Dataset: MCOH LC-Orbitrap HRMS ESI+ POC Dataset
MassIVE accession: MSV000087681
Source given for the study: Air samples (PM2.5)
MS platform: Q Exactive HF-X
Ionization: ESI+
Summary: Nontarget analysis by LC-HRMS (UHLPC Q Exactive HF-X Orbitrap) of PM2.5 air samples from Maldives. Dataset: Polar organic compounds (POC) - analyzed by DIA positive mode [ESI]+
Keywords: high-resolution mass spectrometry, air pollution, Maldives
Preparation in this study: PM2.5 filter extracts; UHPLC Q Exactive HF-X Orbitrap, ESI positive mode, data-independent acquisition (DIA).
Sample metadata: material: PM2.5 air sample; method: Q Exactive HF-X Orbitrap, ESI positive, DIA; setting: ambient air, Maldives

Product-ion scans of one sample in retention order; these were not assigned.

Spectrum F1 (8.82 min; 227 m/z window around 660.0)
{"mz": [55.055,73.029,83.093,87.050,89.066,100.079,100.116,101.118,111.044,128.071,128.954,133.086,177.112,182.154,182.191,209.165,210.149,453.344,569.476,570.479,599.402,613.418],
 "h": [190,129,225,174,346,93,999,67,169,134,72,156,90,517,455,130,301,215,234,81,103,138]}

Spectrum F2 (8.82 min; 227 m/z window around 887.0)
{"mz": [87.050,89.066,96.925,99.048,100.116,111.044,112.896,114.893,128.954,133.086,139.915,164.920,182.154,209.165,210.149,453.344,763.434,779.605,780.460,781.463,814.502,824.487],
 "h": [443,999,340,207,478,179,816,319,204,264,181,353,169,411,843,189,190,226,527,226,203,222]}

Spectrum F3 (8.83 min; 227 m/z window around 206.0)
{"mz": [53.039,55.018,55.055,59.049,59.061,62.929,65.039,67.054,79.059,81.077,83.093,91.059,93.074,95.054,95.090,98.979,100.116,101.118,105.071,107.087,109.065,111.044],
 "h": [45,32,200,78,81,31,73,68,76,88,94,138,43,76,37,43,999,62,46,78,33,53]}

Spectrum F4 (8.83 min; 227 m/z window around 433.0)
{"mz": [55.055,56.058,57.070,82.073,83.057,83.093,98.100,100.079,100.116,101.118,110.060,111.044,126.091,182.154,210.149],
 "h": [948,41,52,137,88,330,56,123,999,60,40,139,31,177,66]}

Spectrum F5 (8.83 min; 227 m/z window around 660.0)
{"mz": [55.055,73.029,83.093,87.050,89.066,100.079,100.116,111.044,128.071,133.086,177.112,182.154,182.191,183.158,209.165,210.149,453.344,569.476,570.479,599.402,613.418,614.421],
 "h": [198,114,216,136,296,100,999,193,135,137,83,565,339,71,122,303,178,197,73,99,258,95]}

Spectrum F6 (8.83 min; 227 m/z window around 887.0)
{"mz": [80.955,87.050,89.066,96.925,99.048,100.116,111.044,112.896,114.893,128.954,133.086,164.921,182.154,209.165,210.149,453.344,778.619,779.608,780.460,781.462,814.500,824.487],
 "h": [216,434,999,362,168,494,178,857,343,222,282,366,170,448,922,241,196,260,500,167,175,368]}

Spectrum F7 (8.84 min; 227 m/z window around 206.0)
{"mz": [53.039,55.018,55.055,59.049,59.061,65.039,67.054,71.049,79.059,81.077,83.093,91.060,93.074,95.054,95.090,98.979,100.116,101.118,105.071,107.087,109.065,111.044],
 "h": [42,32,205,75,72,74,61,35,81,87,99,113,45,74,34,42,999,62,46,88,38,44]}

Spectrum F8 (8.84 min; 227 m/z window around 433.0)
{"mz": [55.055,56.058,57.070,82.073,83.057,83.093,98.100,100.079,100.116,101.118,110.060,111.044,112.076,126.091,182.154,209.165,210.149,336.228],
 "h": [924,38,48,141,98,328,61,124,999,78,45,158,31,35,196,30,77,35]}

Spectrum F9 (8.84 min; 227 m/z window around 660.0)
{"mz": [55.055,73.029,83.093,87.050,89.066,100.079,100.116,101.118,111.044,128.071,133.086,182.154,182.191,183.158,209.165,210.149,453.344,569.476,599.402,613.418,614.421,635.399],
 "h": [227,91,240,109,223,131,999,66,230,149,106,694,255,84,112,299,137,148,73,445,160,81]}

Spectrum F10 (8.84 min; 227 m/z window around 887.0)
{"mz": [80.955,87.050,89.066,96.925,100.116,111.044,112.896,114.893,128.954,133.086,139.915,147.003,164.921,182.154,182.191,209.165,210.149,453.343,778.619,779.613,780.461,824.486],
 "h": [206,442,933,391,488,170,999,442,258,252,181,155,440,182,165,422,961,225,286,225,286,391]}

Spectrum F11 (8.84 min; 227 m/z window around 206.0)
{"mz": [51.023,53.039,55.055,59.049,59.061,65.039,67.054,71.049,79.059,81.077,83.057,83.093,91.059,93.074,95.054,95.090,98.979,100.116,101.118,105.071,107.087,111.044],
 "h": [39,56,216,87,81,85,66,35,73,82,34,95,122,45,70,36,44,999,70,45,75,47]}

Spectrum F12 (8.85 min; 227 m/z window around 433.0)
{"mz": [55.055,56.058,57.070,59.061,82.073,83.057,83.093,98.100,100.079,100.116,101.118,110.060,111.044,112.076,126.091,182.154,209.165,210.149,336.228],
 "h": [999,38,47,34,151,92,345,70,138,999,65,40,146,38,35,187,31,73,43]}
